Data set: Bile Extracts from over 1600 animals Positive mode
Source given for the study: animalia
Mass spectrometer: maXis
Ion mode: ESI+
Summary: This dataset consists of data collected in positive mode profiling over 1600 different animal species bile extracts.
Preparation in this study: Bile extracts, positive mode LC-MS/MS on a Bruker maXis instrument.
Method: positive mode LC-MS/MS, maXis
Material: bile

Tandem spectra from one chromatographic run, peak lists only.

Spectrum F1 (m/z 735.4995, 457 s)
184.0744(100), 735.5052(95), 703.4710(19), 185.0760(8), 733.4529(6), 377.3022(6), 391.2469(5), 337.1064(5), 367.2407(5), 703.4178(4), 378.2894(4)

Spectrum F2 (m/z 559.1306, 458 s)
559.1260(100), 557.3615(12), 261.1469(11), 287.0133(7), 557.4452(5), 277.1381(5), 154.0823(5), 226.0406(5), 266.2804(5), 356.0691(5), 557.4124(5), 231.0974(4), 149.0227(4), 233.0926(4), 357.0577(4), 557.2939(4), 357.0275(4), 173.1338(3), 245.1439(3), 259.1714(3), 313.2770(3), 279.1400(3), 131.0843(3), 264.2781(3), 126.0887(3), 227.0282(3), 183.0957(3), 191.1053(3), 108.0079(3), 144.1088(3), 265.2439(3), 190.0600(3), 265.2690(3), 109.1047(3), 489.3685(3), 403.2822(3)

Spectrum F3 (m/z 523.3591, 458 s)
523.3586(100), 184.0754(47), 211.0944(40), 521.3337(20), 209.0777(18), 313.2678(14), 521.2979(11), 267.1158(6), 314.2802(6), 521.2336(5), 520.3210(4), 189.1190(4), 121.1021(4), 446.3062(4), 521.4471(4), 283.0650(4), 212.0965(3), 227.1254(3), 120.0552(3), 264.2721(3), 487.3060(3), 185.0815(3), 257.9620(3), 521.1413(3), 301.0668(3), 98.9827(3), 104.1086(3), 210.0824(3), 480.3300(3), 163.0728(3), 481.2964(3), 176.0804(3), 455.3221(3), 141.0572(3), 163.1152(3), 241.1871(3)

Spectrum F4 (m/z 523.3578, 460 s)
523.3589(100), 521.3425(26), 184.0736(13), 267.1192(6), 211.0912(6), 313.2722(5), 209.0806(3), 283.2664(3), 265.1138(3), 104.1080(3), 185.0766(2), 210.0772(2), 240.2022(2), 175.1140(2), 375.3154(2), 506.3483(2), 199.0971(2), 283.0612(1), 109.0817(1), 264.2684(1), 201.1385(1), 191.1242(1), 335.2603(1), 479.3228(1), 387.2463(1), 95.0906(1), 191.1824(1), 239.1098(1), 119.0851(1), 133.0936(1), 181.0372(1), 136.1172(1), 224.2118(1), 291.1774(1), 364.9879(1)

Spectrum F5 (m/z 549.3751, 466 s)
549.3768(100), 547.3790(10), 546.3955(10), 339.2788(8), 266.0911(6), 281.2740(6), 107.0917(6), 481.3290(5), 184.0747(5), 267.1272(5), 547.3232(5), 489.3558(5), 211.0832(5), 265.1133(5), 295.1084(4), 237.1577(4), 479.3255(4), 307.1568(4), 143.0857(4), 95.0500(4), 109.1013(4), 361.2697(4), 129.0767(4), 284.1073(4)

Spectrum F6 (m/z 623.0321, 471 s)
540.0093(100), 623.0314(79), 477.9848(39), 558.0217(28), 393.9663(23), 475.9973(19), 455.9879(18), 415.9721(18), 413.9759(14), 541.0031(11), 351.9618(11), 125.9895(9), 331.9525(8), 621.4307(8), 311.9416(7), 395.9729(5), 455.9292(5), 248.9760(5), 289.9383(5), 457.9781(5), 478.9507(5), 478.9869(4), 394.9676(4), 353.9556(4), 373.9319(4), 329.9621(4), 290.9259(4), 333.9460(4), 371.9679(4), 391.9672(4), 267.9445(4)

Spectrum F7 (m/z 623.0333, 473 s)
540.0059(100), 623.0276(87), 477.9904(44), 393.9702(28), 558.0170(25), 455.9844(20), 475.9942(20), 541.0129(15), 331.9550(13), 351.9526(12), 621.4189(11), 478.9783(10), 413.9588(10), 415.9604(9), 289.9348(8), 557.9542(8), 373.9649(8), 329.9471(7), 457.9661(6), 620.4355(6), 290.9286(6), 292.9177(6), 269.9365(6), 287.9456(5), 621.3640(5), 477.9187(5), 204.9783(5), 182.9561(5), 349.9598(5), 207.9872(5), 248.9914(5), 395.9694(4), 494.0025(4), 140.0737(4), 186.9575(4), 334.9394(4)

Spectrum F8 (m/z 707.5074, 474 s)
707.5037(100), 184.0741(65), 353.2292(11), 185.0751(9), 705.4929(9), 409.2534(5), 704.4908(4), 705.4173(3), 186.0669(3)

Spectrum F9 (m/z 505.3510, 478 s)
505.3517(100), 503.3821(8), 503.3312(5), 109.0970(4), 195.0924(3), 211.0911(3), 463.3396(3), 184.0711(3), 463.3160(3), 249.1136(3), 249.1422(2), 225.1084(2), 192.0937(2), 465.3297(2), 223.1374(2), 251.1140(2), 379.2815(2), 151.0835(2), 363.2565(2), 316.2185(2), 262.1227(2), 403.3209(2), 502.3026(2), 240.1312(2), 282.3094(2), 182.1005(2), 322.2442(2), 469.2135(2), 136.0610(2), 138.1357(2), 435.2997(2)

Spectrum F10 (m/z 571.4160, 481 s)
571.4150(100), 317.1753(3), 287.1461(3), 217.0946(2), 569.3967(2), 569.4324(1), 277.1785(1), 233.1141(1), 363.2975(1), 530.3166(1), 479.6962(1), 317.1380(1), 149.0629(1), 267.1195(1), 285.2232(1), 115.0685(1), 217.1765(1), 133.1023(1)

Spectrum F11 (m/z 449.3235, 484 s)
449.3222(100), 447.3159(18), 447.2757(12), 447.3500(7), 201.1698(5), 159.1189(4), 446.3629(4), 231.1387(4), 393.3375(4), 158.0888(4), 213.1505(4)

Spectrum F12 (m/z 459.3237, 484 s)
459.3210(100), 311.2981(4), 161.1310(3), 457.3065(3), 444.2979(3), 119.0870(2), 144.1208(2), 419.2780(2), 233.0934(2), 457.3527(2), 109.1067(2), 111.1125(2), 456.3676(2), 215.1729(2), 189.1604(2)

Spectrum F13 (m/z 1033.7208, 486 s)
1033.7192(100), 1029.7003(7), 1030.7144(6), 551.4021(6), 1031.6317(5), 549.3750(5), 1030.6550(5), 703.4742(4), 521.3707(4), 1031.6814(4), 641.4415(4), 563.3691(3), 704.4846(3), 533.3776(3), 413.2741(3), 552.4021(3), 1029.5868(3), 617.4092(3), 721.4864(3), 1030.6055(3), 111.0221(3), 1031.7592(2), 414.2457(2), 158.1185(2), 227.1293(2), 640.4938(2), 552.3380(2), 413.2348(2), 507.3550(2), 503.4120(2), 353.2343(2), 550.3835(2), 429.3758(2), 717.4715(2), 135.0768(2), 209.1476(2)

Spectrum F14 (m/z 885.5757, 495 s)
495.2975(100), 413.2657(53), 496.3011(37), 491.3697(13), 493.3521(9), 492.3742(9), 414.2694(8), 283.0194(6), 495.1856(5), 497.3100(4), 497.2709(4), 184.0691(4)

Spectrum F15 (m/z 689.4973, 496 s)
689.4998(100), 335.2166(21), 301.1440(12), 391.2406(11), 413.2555(10), 687.4509(9), 687.4877(8), 184.0718(7), 336.2175(7), 299.1344(4), 321.2565(4), 687.5454(4), 686.4549(4), 687.4009(3), 377.2634(3), 252.8772(3), 302.1515(3), 687.3588(2), 299.1739(2), 461.3559(2), 282.2808(2), 395.2696(2), 226.9553(2), 533.3705(2), 414.2636(2), 353.2243(2), 184.8888(2), 335.1415(2), 385.2187(2), 321.3113(2), 297.1494(2), 135.1226(2), 184.0458(2), 183.1336(2), 409.2143(2), 168.0997(1)

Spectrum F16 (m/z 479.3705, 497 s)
413.2631(100), 477.3460(67), 301.1486(37), 149.0225(34), 189.0157(28), 197.1194(25), 414.2714(23), 425.2603(19), 413.1980(18), 163.0317(17), 179.1449(17), 109.0733(17), 149.0962(17), 183.0502(14), 187.1532(14), 167.1241(14)

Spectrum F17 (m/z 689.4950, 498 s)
689.4913(100), 335.2227(10), 391.2417(6), 301.1421(5), 687.4818(5), 413.2567(4), 687.4467(4), 321.2352(4), 336.2222(2), 377.2557(2), 392.2434(2), 686.5172(2), 686.4578(1), 302.1450(1), 245.1298(1), 184.0768(1), 414.2737(1), 419.2113(1), 299.1271(1), 278.2191(1), 115.0754(1), 184.8920(1), 297.2390(1), 339.2537(1), 568.4332(1), 669.4326(1), 509.3816(1), 215.1321(1), 300.1688(1), 686.5836(1), 336.1734(1), 300.0973(1), 272.1106(1), 434.1990(1), 137.0886(1), 267.1891(1)

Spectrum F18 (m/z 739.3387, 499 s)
413.2635(100), 414.2657(25), 301.1376(20), 184.0753(16), 349.0638(9), 413.1718(7), 415.2719(5), 737.4670(5), 599.4927(4)

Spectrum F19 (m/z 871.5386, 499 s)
413.2624(100), 479.3393(26), 414.2647(25), 477.3553(10), 301.1386(9), 480.3329(7), 480.3558(7), 478.3511(5), 481.3255(5), 415.2727(5), 481.2956(5), 184.0712(5)

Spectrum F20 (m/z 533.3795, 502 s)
533.3785(100), 531.3943(7), 249.1080(4), 531.3334(3), 251.1294(2), 119.0873(2), 495.2970(1), 530.4238(1), 253.9830(1), 276.1680(1), 491.3448(1), 213.0829(1), 401.2990(1), 399.3182(1), 277.1461(1), 500.3701(1), 254.9869(1), 515.3849(1), 247.0924(1), 503.4677(1), 489.3883(1), 376.2846(1), 107.0835(1), 485.4116(1), 213.0651(1), 220.1885(1)

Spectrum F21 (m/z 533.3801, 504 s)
533.3796(100), 249.1078(2), 531.4044(2), 531.3644(2), 531.3309(2), 253.9610(1), 195.1005(1), 275.1292(1), 265.1479(1), 275.1024(1), 275.1684(1), 104.9958(1)

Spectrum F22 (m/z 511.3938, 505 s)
511.3943(100), 255.1551(11), 509.3744(8), 509.3068(8), 508.5786(7), 509.4207(5), 283.2614(4), 509.5894(4), 255.1289(3), 256.2708(3), 209.1134(3), 508.5244(2), 105.0599(2), 509.5434(2), 168.1085(2), 437.2896(2), 149.0141(2), 508.3829(2), 228.2352(2), 104.0964(2), 121.1057(2), 170.0808(1), 425.3997(1), 197.1072(1), 254.2740(1), 99.1166(1), 443.2915(1), 267.1427(1), 156.1363(1)

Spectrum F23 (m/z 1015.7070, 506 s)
1015.7077(100), 703.4651(6), 685.4676(4), 1013.6591(3), 335.2212(3), 704.4760(3), 686.4531(2), 1013.7134(2), 533.3822(2), 1012.6270(2), 621.4314(2), 1011.6832(2), 413.2642(2), 295.2139(2), 623.4550(2), 1012.6738(2), 534.3911(1), 1011.6436(1), 707.5032(1), 329.2222(1), 369.2569(1), 277.2185(1), 184.0850(1), 623.4178(1), 810.5871(1), 625.4849(1), 631.4075(1), 1011.3967(1), 705.5063(1), 1011.5652(1), 114.0462(1), 329.2695(1), 649.5000(1), 479.3503(1), 184.0651(1), 626.4201(1)

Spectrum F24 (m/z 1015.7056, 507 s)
1015.7019(100), 703.4737(6), 1012.6797(5), 685.4617(4), 1013.6781(4), 533.3803(3), 1011.6849(3), 704.4536(3), 1012.6230(2), 1011.6390(2), 277.2131(2), 621.4368(2), 623.4274(2), 353.2376(2), 575.3569(2), 184.0736(2), 335.2243(2), 686.4801(1), 517.3829(1), 623.4866(1), 685.4119(1), 351.2486(1), 705.4736(1), 533.3169(1), 1013.5406(1), 627.3752(1), 1011.5641(1), 531.3677(1), 679.4568(1), 534.3835(1), 617.4251(1), 243.1176(1), 579.4290(1), 623.3320(1), 139.1021(1), 336.2268(1)

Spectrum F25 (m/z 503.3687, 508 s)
219.1003(100), 503.3660(82), 501.3893(41), 249.1419(25), 220.0967(16), 247.1313(15), 217.0847(10), 221.0986(7), 461.3342(7), 184.0755(6), 501.2838(6), 119.0799(6), 248.1310(5), 233.1064(5), 97.0669(5), 179.0587(5), 483.4214(5), 234.1129(5), 221.1206(5), 403.3202(4), 433.3254(4), 149.1016(4)

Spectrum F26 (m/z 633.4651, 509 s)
633.4686(100), 631.4168(5), 631.3592(4), 631.4589(4), 349.1567(2), 349.1955(2), 221.0783(2), 477.3560(2), 377.2352(2), 243.1270(2), 413.2516(2), 155.0700(1), 333.1997(1), 376.2176(1), 223.0918(1), 361.2061(1), 107.0850(1), 563.4003(1), 109.1058(1), 571.4329(1), 261.1502(1), 519.3718(1), 331.0905(1), 171.0562(1), 135.1201(1), 630.4384(1), 405.2311(1), 577.4260(1), 149.0230(1), 189.1712(1), 275.1507(1), 521.1592(1), 631.8189(1), 167.0251(1), 460.3450(1), 477.2274(1)

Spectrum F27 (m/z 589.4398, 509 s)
589.4412(100), 333.1693(4), 587.4460(4), 199.0949(3), 587.3795(3), 305.1534(2), 337.1662(2), 307.0850(2), 463.3058(2), 184.0707(2), 309.1672(2), 308.1823(2), 464.3009(2), 198.1271(2), 351.2186(2), 277.1131(2), 215.0977(2), 307.2002(2), 177.0925(1), 303.1730(1), 233.1182(1), 318.1630(1), 571.4205(1), 586.5139(1), 349.0925(1), 307.1552(1), 217.1194(1), 207.0992(1), 188.0739(1), 333.2141(1), 156.0612(1), 163.1188(1), 523.3681(1), 228.2119(1), 304.1451(1), 235.1348(1)

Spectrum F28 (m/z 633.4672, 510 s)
633.4654(100), 631.4203(7), 349.1560(3), 349.1901(3), 575.4172(2), 171.0661(2), 630.4182(2), 630.4611(2), 321.2522(2), 413.2682(2), 631.8828(2), 507.3097(1), 347.1260(1), 241.1723(1), 350.1659(1), 631.3302(1), 377.2274(1), 333.1938(1), 347.1846(1), 413.3655(1), 447.2915(1), 223.0921(1), 335.1783(1), 232.0872(1), 280.2346(1), 319.1501(1), 433.3188(1), 219.2039(1), 265.1397(1), 375.2155(1), 560.3737(1), 123.0422(1), 233.0642(1), 351.2477(1), 574.4186(1), 142.0453(1)

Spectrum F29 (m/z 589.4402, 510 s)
589.4420(100), 307.1884(4), 587.4384(4), 333.2087(4), 587.3996(3), 277.1502(3), 127.0393(3), 317.1660(2), 587.5013(2), 188.0663(2), 231.1302(2), 305.1761(2), 249.1526(2), 333.1723(2), 587.3506(2), 250.1723(2), 247.0872(2), 95.0889(2), 315.1952(1), 405.2363(1), 199.1014(1), 306.1694(1), 391.1882(1), 318.1642(1), 243.1186(1), 551.4378(1), 249.1209(1), 137.0623(1), 233.1092(1), 262.0881(1), 295.1642(1), 521.3635(1), 305.1298(1), 331.1454(1), 463.2979(1), 193.0610(1)

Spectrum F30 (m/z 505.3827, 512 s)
505.3875(100), 503.3784(20), 503.3329(18), 502.3835(15), 249.1470(14), 221.1169(14), 237.1249(11), 250.1478(8), 219.0961(8), 502.3396(8), 262.1051(7), 233.1059(6), 256.3011(6), 465.3592(5), 235.1244(5), 180.0866(5), 249.1045(5), 304.3619(5), 222.1899(5), 176.0622(5), 503.2358(4), 265.1325(4), 407.3336(4), 247.1418(4), 109.0239(4), 219.0680(4), 123.1120(4)

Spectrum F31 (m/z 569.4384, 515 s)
317.1713(100), 569.4348(92), 315.1526(16), 567.4237(13), 313.1908(8), 566.4109(7), 284.2987(4), 527.3395(4)

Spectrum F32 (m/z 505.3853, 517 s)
505.3835(100), 503.4095(5), 503.3513(5), 502.4119(3), 467.3330(2), 197.1195(2), 237.1488(2), 502.3551(2), 183.1416(2), 250.1595(2), 249.1431(1), 175.1374(1), 217.0835(1), 252.1139(1), 249.1127(1), 461.3471(1), 243.0743(1), 131.0906(1)

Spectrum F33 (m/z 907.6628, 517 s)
233.1145(100), 517.3827(67), 518.3876(17), 519.3936(12), 234.1188(8), 235.1287(4)

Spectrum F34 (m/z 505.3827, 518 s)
505.3841(100), 503.3683(5), 503.4085(5), 249.1477(4), 467.3472(4), 247.1222(2), 222.0573(2), 464.3513(2), 463.3279(2), 430.3699(2), 473.3389(2), 256.2999(1), 205.2073(1), 288.1496(1), 485.3414(1), 135.0715(1)

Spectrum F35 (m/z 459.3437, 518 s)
459.3403(100), 457.3199(13), 233.0952(9), 419.3746(5), 443.2447(5), 205.1205(5), 161.0921(4), 420.4019(4), 345.2137(4), 135.1164(4), 140.1036(4), 191.1075(3)

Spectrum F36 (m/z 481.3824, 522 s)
481.3861(100), 479.3678(12), 413.2575(7), 414.2669(7), 441.3095(7), 176.1161(5), 479.4482(5), 183.1112(5), 479.3278(5), 144.0989(5), 190.1218(5)

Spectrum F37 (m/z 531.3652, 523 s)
531.3610(100), 249.1414(16), 529.4142(8), 529.3808(7), 275.1523(7), 233.1183(6), 377.2987(6), 261.1395(5), 223.1323(5), 263.1205(5), 529.2925(4), 123.0456(3), 250.1472(2), 200.9565(2), 273.1437(2), 397.3499(2), 247.0851(2), 213.1521(2), 248.1443(2), 277.1840(2), 377.2606(2), 220.0568(2), 298.3711(2), 488.3626(2), 255.1384(2), 378.3051(2), 273.1698(2)

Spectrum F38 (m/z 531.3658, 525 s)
531.3636(100), 249.1426(32), 233.1115(9), 250.1542(7), 275.1569(6), 529.4128(6), 223.1313(4), 529.3768(4), 529.3466(3), 261.1503(3), 235.1273(3), 273.1467(3), 247.1293(3), 250.1249(3), 377.3113(3), 107.0874(2), 107.0663(2), 118.9646(2), 500.3772(2), 125.0243(2), 231.1364(2), 277.1615(2), 234.1219(2), 228.1748(2), 375.2639(2), 487.3438(2), 528.5358(2), 251.1263(1), 529.4650(1), 130.1591(1), 432.2525(1), 113.0607(1), 149.0773(1), 179.1060(1), 218.1919(1), 251.1561(1)

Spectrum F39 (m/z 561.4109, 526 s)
561.4109(100), 275.1213(17), 559.3973(11), 559.4746(4), 249.1068(3), 277.1392(2), 215.0966(2), 276.1141(1), 250.1198(1), 278.1514(1), 559.1385(1), 491.3395(1), 277.1772(1), 501.3755(1), 276.1708(1), 429.3433(1), 261.1404(1), 279.1412(1), 487.3922(1), 559.1996(1), 323.2346(1), 209.1031(1), 265.1077(1), 135.0806(1), 435.3220(1), 517.4271(1), 137.1262(1), 491.4023(1), 505.3839(1), 277.1003(1), 357.1059(1), 263.1588(1), 190.1349(1), 305.0921(1), 444.3919(1), 559.2853(1)

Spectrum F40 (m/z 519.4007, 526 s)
519.3980(100), 233.1165(53), 235.1291(27), 517.3998(16), 161.0974(5), 236.1349(5), 475.3636(4), 209.1228(4), 124.0790(3), 261.1469(3), 249.1393(3), 298.2898(3), 517.3442(3), 234.1071(3), 101.0645(3), 119.0675(3), 207.1007(3), 125.0583(3), 167.1331(3), 135.1135(3), 163.1178(3), 181.1211(3)
